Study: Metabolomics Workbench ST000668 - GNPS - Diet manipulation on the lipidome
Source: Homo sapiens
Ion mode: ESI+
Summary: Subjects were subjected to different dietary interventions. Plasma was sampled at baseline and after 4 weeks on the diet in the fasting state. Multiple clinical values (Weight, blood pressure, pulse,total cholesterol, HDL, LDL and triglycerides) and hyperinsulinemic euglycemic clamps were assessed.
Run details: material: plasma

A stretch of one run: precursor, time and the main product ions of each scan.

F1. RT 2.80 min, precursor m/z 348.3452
57.0725[45]|71.0870[25]|239.2363[228]|257.2475[60]|313.2731[1000]|331.2840[501]|348.3453[33]

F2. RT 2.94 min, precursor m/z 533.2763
119.0853[742]|120.0889[512]|133.0655[172]|134.0665[70]|135.0788[67]|247.2403[120]|264.1313[59]|265.1344[74]|265.2531[124]|282.2221[63]|
282.2790[1000]|399.2032[72]|474.3027[62]|533.2783[881]

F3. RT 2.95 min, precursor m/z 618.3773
88.1132[475]|119.0848[32]|247.2404[44]|263.1250[30]|282.2795[268]|337.2344[81]|338.2388[73]|474.3014[36]|531.2740[66]|533.2783[634]|
533.3484[52]|533.3775[63]|533.4518[100]|618.3771[1000]

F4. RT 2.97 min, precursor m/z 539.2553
124.9980[26]|131.0850[41]|133.0641[23]|159.0798[202]|175.0129[38]|184.0718[190]|283.1720[28]|379.2830[180]|447.3766[32]|465.3898[371]|
483.1924[63]|492.3783[29]|510.3911[1000]|539.2580[258]

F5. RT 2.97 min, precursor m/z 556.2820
131.0845[49]|159.0798[451]|175.0146[72]|184.0727[109]|231.0786[65]|253.1207[51]|373.0965[44]|379.2800[71]|465.3893[211]|483.1940[123]|
510.3892[523]|539.2550[1000]|539.3893[292]|556.2863[72]

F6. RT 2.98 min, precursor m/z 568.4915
159.0799[230]|175.0150[49]|379.2795[80]|465.3901[162]|483.1887[69]|483.2075[48]|510.3912[317]|515.4471[51]|533.4519[137]|539.2531[1000]|
539.3893[204]|551.4622[90]|556.2713[70]|568.4853[57]

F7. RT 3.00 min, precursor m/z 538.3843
104.1114[29]|121.0289[25]|149.0229[1000]|167.0351[176]|167.0458[22]|184.0733[136]|391.2756[68]|538.3826[556]

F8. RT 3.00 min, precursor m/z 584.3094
131.0862[72]|149.0228[1000]|159.0819[185]|167.0332[228]|184.0730[279]|184.0892[39]|191.0722[102]|209.0816[82]|279.1566[36]|355.3241[41]|
391.2729[42]|538.3871[827]|539.2611[262]|584.3077[238]

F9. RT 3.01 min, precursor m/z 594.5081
149.0226[573]|159.0795[261]|167.0327[118]|184.0741[336]|279.1559[151]|391.3562[108]|538.3825[1000]|539.2549[494]|559.4690[911]|567.4771[137]|
577.4763[763]|584.3007[364]|584.5007[139]|594.5072[231]

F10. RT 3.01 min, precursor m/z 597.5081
149.0223[243]|159.0790[126]|184.0732[174]|391.3586[124]|405.3732[123]|523.4504[172]|538.3841[772]|539.2587[209]|541.4590[146]|544.4768[158]|
559.4703[1000]|562.4942[268]|577.4782[537]|584.3089[279]

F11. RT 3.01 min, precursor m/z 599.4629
299.2570[87]|391.2826[71]|538.3857[435]|539.2501[120]|541.4605[93]|559.4678[446]|562.4906[185]|577.4799[281]|584.3098[117]|594.5079[88]|
597.2927[87]|597.3165[84]|597.4461[713]|599.4587[1000]

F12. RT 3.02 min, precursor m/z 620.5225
337.2337[128]|339.2489[125]|340.2539[98]|538.3851[174]|539.2543[64]|559.4690[206]|562.4886[61]|577.4814[116]|584.3179[79]|597.3061[104]|
597.4451[269]|599.3201[48]|599.4620[876]|617.4730[1000]

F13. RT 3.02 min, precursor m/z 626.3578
337.2342[22]|339.2498[67]|340.2534[62]|538.3805[48]|559.4669[39]|579.4943[21]|584.3131[25]|597.4468[63]|599.4625[160]|617.4720[204]|
620.4910[1000]|626.3553[39]

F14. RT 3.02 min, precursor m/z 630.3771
119.0854[28]|339.2513[53]|340.2525[46]|531.2707[30]|538.3879[46]|559.4672[37]|577.4768[31]|597.4473[78]|599.4617[178]|609.4005[23]|
617.4686[204]|620.4906[1000]|626.3533[62]|630.3773[59]

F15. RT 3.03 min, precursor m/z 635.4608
59.0627[39]|339.2507[42]|340.2531[61]|373.2226[39]|531.2689[82]|559.4705[52]|597.4446[80]|599.4597[193]|617.4708[246]|620.3832[35]|
620.4889[1000]|626.3574[70]|630.3806[120]|635.4561[396]

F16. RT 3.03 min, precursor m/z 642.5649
281.2457[118]|299.2573[193]|317.2675[144]|531.2729[97]|559.4681[58]|597.4550[106]|599.4596[220]|617.4691[219]|620.4908[1000]|626.3522[56]|
630.3801[179]|635.4591[883]|635.5306[219]|642.5636[699]

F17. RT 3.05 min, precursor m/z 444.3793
59.0626[1000]|149.0227[163]|163.1474[42]|209.1609[89]|226.1781[47]|236.1624[60]|244.1907[79]|250.1775[124]|266.1711[44]|391.2822[59]|
401.3421[41]|408.3131[106]|431.3809[229]|444.3784[97]

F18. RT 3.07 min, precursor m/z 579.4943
119.0855[42]|133.0647[22]|263.1266[87]|307.1151[24]|397.2001[109]|411.1779[61]|531.2734[1000]|553.2552[155]|576.3317[284]|576.4629[28]|
579.4920[23]

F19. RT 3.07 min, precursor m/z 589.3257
59.0625[556]|263.1267[62]|307.1213[25]|397.1999[79]|411.1782[42]|531.2731[1000]|534.2861[30]|553.2530[160]|561.4852[52]|576.3292[331]|
576.4631[45]|579.3308[25]|579.4976[96]|589.3237[611]

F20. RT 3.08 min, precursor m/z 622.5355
263.1274[48]|307.1140[37]|397.2026[107]|411.1758[42]|531.2716[925]|534.2817[36]|553.2537[156]|561.4805[33]|576.3330[262]|577.4744[27]|
579.4942[70]|589.3251[1000]|589.4360[95]|589.4639[32]

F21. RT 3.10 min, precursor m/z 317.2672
133.1030[32]|137.1420[26]|149.1305[41]|191.1825[39]|239.1432[34]|247.2391[29]|283.1072[66]|283.2615[141]|284.1554[78]|284.2937[1000]|
284.3275[141]|292.9936[29]

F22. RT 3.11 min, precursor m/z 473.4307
88.1126[81]|189.0206[46]|198.1173[20]|239.1694[22]|274.9743[24]|276.2706[30]|284.2945[559]|284.3310[65]|284.3391[20]|301.1392[31]|
317.2177[49]|413.0966[22]|413.2661[1000]|413.3267[97]

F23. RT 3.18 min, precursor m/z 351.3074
99.0644[6]|163.0750[7]|233.0326[9]|302.3007[17]|327.0795[31]|327.2176[14]|327.2534[7]|327.2914[139]|329.2419[208]|329.2944[21]|
331.3152[7]|333.2885[21]|345.2226[7]|351.3064[1000]

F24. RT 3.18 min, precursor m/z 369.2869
235.2417[26]|253.2506[215]|271.2615[65]|327.2879[1000]|329.2423[84]|345.2989[448]|351.3076[409]|362.3224[65]|369.2858[327]

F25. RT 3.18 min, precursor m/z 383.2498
253.2506[156]|271.2648[43]|323.2248[45]|327.0827[22]|327.2880[1000]|329.2407[75]|341.2334[260]|345.2989[478]|351.3065[482]|359.2459[132]|
362.3242[60]|369.2872[513]|369.3185[37]|383.2545[142]

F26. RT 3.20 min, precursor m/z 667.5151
339.2493[124]|341.2373[27]|599.4622[82]|607.4969[42]|617.4709[119]|619.3323[48]|619.4892[1000]|667.5119[108]

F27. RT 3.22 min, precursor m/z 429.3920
135.1156[35]|347.2723[170]|399.2787[61]|421.2385[469]|421.3051[125]|421.3374[281]|421.3648[1000]|421.3949[375]

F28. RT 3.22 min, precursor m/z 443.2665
163.1498[60]|323.2394[43]|327.2180[139]|341.2319[541]|345.2310[184]|359.2458[321]|383.2426[93]|401.2593[285]|421.3126[49]|421.3294[146]|
421.3641[1000]|429.3221[331]|429.3640[98]|443.2688[420]

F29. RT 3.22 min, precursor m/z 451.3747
327.2211[132]|341.2367[364]|345.2311[127]|359.2433[258]|383.2472[93]|383.2789[44]|401.2581[76]|401.2961[67]|421.3604[401]|429.2456[39]|
429.3194[118]|443.2622[64]|443.3510[39]|451.3743[1000]

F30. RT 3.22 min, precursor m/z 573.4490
327.2170[74]|341.2357[249]|345.2271[65]|359.2492[194]|383.2832[110]|401.2893[76]|421.3645[155]|429.3154[31]|443.2691[68]|443.3050[63]|
443.3334[54]|451.3027[45]|451.3741[1000]|573.4473[517]

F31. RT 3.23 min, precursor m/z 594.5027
341.2356[140]|383.2837[77]|405.3727[138]|419.3854[106]|421.3633[153]|429.3289[114]|443.2712[122]|443.3418[88]|449.3623[87]|451.3757[739]|
541.4595[131]|559.4707[947]|573.4474[867]|577.4804[1000]

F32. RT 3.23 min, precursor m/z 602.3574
219.1731[42]|279.2285[50]|341.2336[37]|405.3735[75]|421.3630[86]|443.3397[63]|451.3750[317]|523.4440[44]|541.4622[78]|559.4698[549]|
573.4457[371]|577.4772[411]|594.4760[144]|602.3549[1000]

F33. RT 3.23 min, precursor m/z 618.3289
166.0210[41]|219.1729[50]|405.3744[40]|451.3741[156]|523.4514[38]|541.4567[67]|559.4705[328]|573.4442[183]|577.4799[300]|594.4794[57]|
594.5002[45]|602.3539[1000]|602.4813[265]|618.3259[478]

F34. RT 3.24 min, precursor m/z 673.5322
329.2417[731]|367.2831[132]|451.3750[165]|559.4699[353]|573.4461[182]|577.4775[292]|594.4745[74]|602.3543[1000]|602.4774[265]|618.3282[776]|
618.4753[310]|631.5088[80]|638.4238[568]|673.5311[426]

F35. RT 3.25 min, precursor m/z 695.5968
329.2417[606]|351.3068[1000]|367.2816[119]|559.4709[149]|573.4442[97]|577.4791[173]|602.3527[459]|602.4765[135]|618.3275[333]|618.4794[154]|
635.4437[64]|638.4243[209]|673.5326[357]|695.6019[236]

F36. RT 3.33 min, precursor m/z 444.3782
59.0630[1000]|228.1944[76]|236.1620[51]|245.1730[28]|250.1785[92]|266.1740[26]|342.2396[45]|362.3017[29]|367.2802[71]|391.2840[27]|
408.3086[88]|431.1794[46]|431.3835[500]|444.3798[496]

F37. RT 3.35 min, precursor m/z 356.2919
151.1582[97]|163.1482[577]|175.1450[321]|179.0741[131]|181.1588[471]|193.1576[487]|211.1705[115]|226.1853[147]|228.1965[577]|229.1802[120]|
244.0903[123]|244.1904[1000]|245.1751[536]|356.2951[746]

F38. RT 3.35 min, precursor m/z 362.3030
57.0728[97]|71.0864[49]|123.1171[39]|163.1485[34]|175.1491[44]|181.1575[57]|228.1946[73]|244.1900[95]|245.1746[72]|253.2509[231]|
271.2617[39]|327.2880[1000]|345.2997[544]|356.2908[209]

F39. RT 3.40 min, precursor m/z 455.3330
149.0225[406]|167.0331[111]|191.0693[72]|209.0818[63]|279.1591[126]|391.2826[695]|414.2669[170]|419.3251[21]|436.3404[819]|455.3347[1000]

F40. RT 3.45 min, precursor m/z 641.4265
219.1734[819]|284.2375[142]|284.2949[1000]|478.2792[59]|478.3870[556]|641.4316[364]

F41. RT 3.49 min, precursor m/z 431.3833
149.0224[1000]|167.0332[224]|178.1187[50]|191.0701[98]|209.0810[102]|236.1634[100]|250.1771[187]|251.1211[42]|279.1584[189]|362.3031[42]|
363.2463[285]|391.2820[501]|408.3069[129]|425.3214[400]

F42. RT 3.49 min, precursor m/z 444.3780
59.0627[872]|149.0232[1000]|167.0339[414]|191.0706[189]|209.0823[313]|236.1566[159]|250.1724[184]|279.1571[419]|363.2534[450]|391.2830[416]|
408.3153[209]|425.3191[898]|431.3783[317]|444.3734[288]

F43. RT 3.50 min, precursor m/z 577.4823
119.0852[395]|120.0888[179]|149.0238[287]|184.0731[470]|250.1784[226]|279.1720[197]|363.2489[413]|391.2866[512]|425.3164[425]|431.3874[240]|
444.3531[226]|449.3372[329]|534.3928[310]|552.4025[1000]

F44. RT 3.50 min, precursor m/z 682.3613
184.0729[195]|363.2527[200]|391.2842[321]|391.3621[172]|425.3172[204]|444.3721[241]|449.3341[198]|532.2713[141]|552.4047[644]|559.4647[126]|
577.4727[226]|577.5150[153]|637.3362[278]|682.3646[1000]

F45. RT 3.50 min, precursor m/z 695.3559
59.0624[216]|363.2503[131]|391.2816[185]|391.3632[134]|425.3201[162]|449.3335[198]|532.2752[189]|552.3964[419]|559.4714[101]|635.4574[124]|
637.3076[159]|637.3365[323]|682.3611[1000]|695.3617[543]

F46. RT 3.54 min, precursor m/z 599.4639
149.0229[50]|277.2170[53]|279.2298[47]|301.1398[47]|319.2236[59]|321.2336[47]|391.2837[245]|413.2645[1000]|492.4022[82]|546.4949[47]|
557.4585[214]|574.4547[234]|574.4860[91]|599.4628[858]

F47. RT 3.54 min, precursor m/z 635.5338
59.0630[45]|301.1441[35]|319.2248[55]|321.2371[52]|391.2817[75]|413.2657[481]|492.3984[52]|546.5019[66]|557.4555[98]|574.3824[39]|
574.4559[154]|574.4885[48]|599.4635[1000]|635.5385[41]

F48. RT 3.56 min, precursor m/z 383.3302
137.1295[21]|261.2265[118]|359.2523[104]|383.3290[1000]

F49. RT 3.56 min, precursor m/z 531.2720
115.0540[33]|117.0705[38]|119.0847[1000]|133.0640[286]|196.0586[24]|261.1127[149]|307.1188[52]|365.3192[24]|383.3319[955]|397.1892[42]|
411.1927[43]|471.2531[37]|531.2690[291]

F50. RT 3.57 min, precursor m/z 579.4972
133.0628[70]|135.0771[39]|243.1019[39]|263.1269[96]|383.3288[302]|397.1998[157]|411.1816[41]|531.2726[1000]|531.3707[34]|559.4719[101]|
561.4911[93]|576.3254[372]|576.4633[195]|579.4963[107]

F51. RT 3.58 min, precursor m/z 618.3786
88.1137[110]|279.2303[86]|383.3326[216]|397.1968[97]|525.4589[165]|531.2734[795]|543.4756[331]|561.4851[1000]|576.3309[319]|576.4749[128]|
579.4365[300]|579.4951[500]|596.5312[103]|618.3801[299]

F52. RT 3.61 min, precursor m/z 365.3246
128.9494[44]|149.1319[75]|191.1839[75]|275.2745[72]|293.1710[53]|293.2827[233]|310.3105[1000]|341.3068[415]|342.1011[86]|345.3286[43]|
347.3445[57]|359.2178[29]|359.3114[58]|365.3210[606]

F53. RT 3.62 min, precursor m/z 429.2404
267.2696[96]|275.2783[77]|293.1787[141]|293.2792[74]|310.3100[1000]|341.3039[235]|342.0907[83]|342.1087[101]|359.3157[217]|365.1403[94]|
365.2320[53]|365.2738[96]|365.3231[949]|429.2428[420]

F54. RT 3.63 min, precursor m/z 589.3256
59.0621[94]|149.0229[523]|167.0342[162]|191.0695[49]|209.0801[66]|279.1576[154]|310.3051[51]|365.3254[65]|391.2832[792]|429.2394[86]|
436.3398[1000]|589.3283[141]

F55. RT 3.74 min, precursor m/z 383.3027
267.2683[54]|298.3100[146]|327.3349[22]|341.3047[296]|359.3141[115]|376.3490[28]|381.2964[1000]|383.3039[34]

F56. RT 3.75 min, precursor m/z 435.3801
298.3108[157]|327.3209[23]|341.3048[271]|359.3150[141]|381.2973[1000]|383.3099[32]|383.3307[111]|417.3772[27]|423.3439[370]|435.3795[118]

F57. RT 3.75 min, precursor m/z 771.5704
298.3108[72]|341.3037[122]|359.3131[64]|365.3152[27]|381.2959[581]|383.3039[54]|383.3296[63]|413.2656[1000]|423.3210[32]|423.3469[103]|
435.3796[130]|753.5485[33]|771.5651[134]

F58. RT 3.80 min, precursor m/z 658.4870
133.0646[39]|177.0904[396]|279.2308[198]|305.2427[23]|459.2578[44]|523.4484[55]|531.2710[118]|541.4559[103]|559.4689[734]|576.3258[99]|
576.4086[53]|576.4932[572]|598.4222[57]|658.4871[1000]

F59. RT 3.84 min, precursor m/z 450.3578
59.0625[424]|60.0657[42]|60.0831[56]|149.0237[35]|151.0964[29]|347.3155[100]|365.3218[40]|383.3288[212]|401.3398[1000]|415.3527[59]|
433.3783[39]

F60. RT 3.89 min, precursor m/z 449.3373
59.0626[1000]|149.0229[68]|177.0428[35]|195.0168[57]|195.0540[40]|219.0544[115]|219.0879[34]|237.0628[66]|237.1002[32]|279.0924[236]|
279.1508[25]|279.2294[21]|449.3357[327]

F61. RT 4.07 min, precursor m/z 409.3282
57.0717[35]|71.0873[43]|121.0293[22]|149.0227[1000]|150.0261[472]|167.0337[131]|168.0370[61]|191.0713[35]|209.0803[23]|279.1608[32]|
280.1628[53]|392.2853[269]|409.3281[156]

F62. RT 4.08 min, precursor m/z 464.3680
74.0983[114]|149.0238[76]|174.1509[66]|191.0720[46]|209.0811[58]|297.2766[201]|392.2856[268]|409.3277[139]|430.2432[116]|430.3881[1000]|
439.3408[47]|439.3702[49]|439.3865[54]|464.3718[101]

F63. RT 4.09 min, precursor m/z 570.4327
133.0642[131]|149.0246[96]|177.0905[682]|297.2824[177]|371.2116[105]|392.2888[444]|409.3286[212]|430.3880[1000]|439.3391[151]|439.3811[101]|
464.3739[141]|490.3850[177]|535.4719[202]|570.4366[696]

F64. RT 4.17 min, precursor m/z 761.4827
179.1067[39]|184.0725[70]|219.1734[720]|256.2617[101]|326.3405[1000]|436.3400[26]|743.5378[88]|744.4542[54]|761.4813[543]

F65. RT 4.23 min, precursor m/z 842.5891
184.0729[297]|416.2733[19]|416.3720[57]|452.3697[38]|674.4345[120]|806.5663[633]|824.5765[921]|842.5873[1000]

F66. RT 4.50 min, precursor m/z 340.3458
177.1615[24]|303.3035[70]|304.3087[78]|321.3164[170]|322.3160[135]|323.3209[32]|338.3404[1000]|340.3498[145]

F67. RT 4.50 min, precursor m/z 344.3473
153.1282[23]|191.1783[26]|254.2453[21]|303.3022[76]|304.3059[97]|321.3138[173]|322.3175[145]|323.3257[21]|327.0785[126]|338.3401[1000]|
339.2859[26]|339.3431[902]|340.3483[232]|344.3472[962]

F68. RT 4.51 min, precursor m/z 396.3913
59.0627[816]|321.3146[35]|338.3404[149]|339.3459[111]|340.3495[36]|344.3479[130]|360.3226[1000]|383.3279[86]|383.3967[136]|396.3930[76]

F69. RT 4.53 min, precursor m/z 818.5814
184.0724[59]|301.1410[22]|360.3222[307]|413.2650[1000]|697.6529[37]|750.5975[144]|800.5771[26]|818.5879[245]

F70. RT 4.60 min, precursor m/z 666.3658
279.1132[18]|335.1753[25]|417.1570[163]|433.1518[14]|453.1198[18]|509.1815[66]|565.2432[48]|621.3071[691]|666.3644[1000]

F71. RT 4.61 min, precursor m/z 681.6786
322.3172[24]|338.3403[116]|339.3441[218]|340.3472[119]|344.3487[1000]|509.1812[72]|565.2444[51]|621.3066[388]|666.3641[141]|677.6777[214]|
681.6783[245]

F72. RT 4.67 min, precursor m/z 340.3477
254.2469[21]|303.3033[93]|321.3138[161]|338.3415[1000]

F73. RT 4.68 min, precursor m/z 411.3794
163.0744[45]|198.1821[28]|284.2898[43]|303.3065[115]|309.3136[41]|321.3138[176]|337.2633[43]|338.3416[953]|340.3511[272]|360.3222[1000]|
383.3283[242]|383.4003[99]

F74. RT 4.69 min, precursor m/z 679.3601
59.0629[128]|184.0727[95]|509.1839[10]|621.3089[15]|643.2900[442]|673.5251[193]|679.3614[1000]

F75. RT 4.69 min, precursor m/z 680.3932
59.0626[352]|60.0654[22]|184.0727[40]|509.1843[39]|621.3084[207]|643.2891[1000]|673.5244[436]

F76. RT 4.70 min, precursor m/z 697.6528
360.3218[184]|621.3078[108]|643.2867[271]|673.5288[95]|679.3609[840]|680.3652[1000]

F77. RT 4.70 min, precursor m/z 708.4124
88.1133[176]|360.3225[46]|621.3065[16]|643.2875[40]|673.5255[21]|679.3599[148]|680.3650[164]|706.1320[5]|708.4116[1000]

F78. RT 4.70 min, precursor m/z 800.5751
184.0729[228]|679.3608[42]|680.3655[54]|708.4118[582]|782.5667[1000]|800.5770[620]

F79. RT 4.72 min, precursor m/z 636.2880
215.1434[30]|223.0511[190]|241.0611[39]|271.2058[41]|279.1141[103]|297.1256[25]|335.1753[64]|397.0567[55]|453.1202[194]|509.1822[912]|
513.1807[26]|565.2454[1000]|569.2411[110]|625.3049[45]

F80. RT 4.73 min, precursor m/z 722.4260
102.1288[199]|223.0509[11]|279.1142[11]|335.1749[11]|433.1516[10]|453.1208[28]|509.1836[117]|565.2460[119]|569.2376[18]|579.5318[30]|
621.3082[432]|625.3043[13]|694.3966[85]|722.4265[1000]

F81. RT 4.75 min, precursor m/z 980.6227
509.1826[32]|565.2480[30]|621.3058[285]|643.2898[1000]|694.3973[22]|722.4257[455]|749.4044[39]|980.6233[347]

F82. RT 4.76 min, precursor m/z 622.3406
223.0519[150]|224.0551[72]|271.2053[68]|272.2089[89]|279.1145[122]|280.1178[97]|335.1767[97]|336.1804[134]|453.1223[133]|454.1259[226]|
509.1844[318]|510.1880[1000]|565.2460[105]|566.2501[743]

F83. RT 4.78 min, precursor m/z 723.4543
102.1283[87]|621.3055[46]|622.3105[246]|644.2932[1000]

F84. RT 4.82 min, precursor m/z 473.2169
147.0199[80]|147.1162[44]|165.0305[108]|210.9909[22]|229.0018[41]|305.0323[42]|361.0945[83]|361.1931[26]|417.1570[1000]|473.2197[372]

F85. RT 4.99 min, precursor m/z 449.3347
59.0626[1000]|149.0231[917]|167.0347[114]|191.0730[113]|209.0825[112]|210.0871[26]|279.1588[166]|301.1353[59]|301.1490[56]|391.2837[661]|
413.2619[839]|419.3103[166]|436.3406[322]|449.3373[143]

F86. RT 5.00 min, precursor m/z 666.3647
509.1835[64]|565.2451[49]|621.3095[646]|643.2919[819]|666.3676[1000]

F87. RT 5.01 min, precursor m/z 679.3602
59.0630[88]|433.1551[8]|453.1201[10]|509.1838[39]|565.2445[25]|621.3087[340]|643.2902[110]|666.3666[371]|679.3621[1000]

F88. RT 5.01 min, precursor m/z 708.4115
88.1133[182]|621.3118[112]|643.2948[36]|666.3666[133]|679.3619[964]|708.4133[1000]

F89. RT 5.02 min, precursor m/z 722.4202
102.1285[39]|621.3115[70]|666.3655[61]|679.3598[414]|708.4139[1000]|722.4272[203]

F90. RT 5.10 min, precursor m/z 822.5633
184.0731[414]|354.3726[46]|391.2835[73]|458.4177[81]|485.3587[130]|766.5731[107]|780.5512[1000]|784.5806[137]|798.5618[952]|804.5499[112]|
822.5561[522]

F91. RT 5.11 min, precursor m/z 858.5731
59.0629[26]|184.0730[345]|485.3557[28]|765.5093[32]|766.5634[33]|780.5460[324]|784.5859[57]|798.5624[306]|804.5491[93]|806.5669[980]|
822.5010[194]|822.5524[206]|824.5762[1000]|858.5679[249]
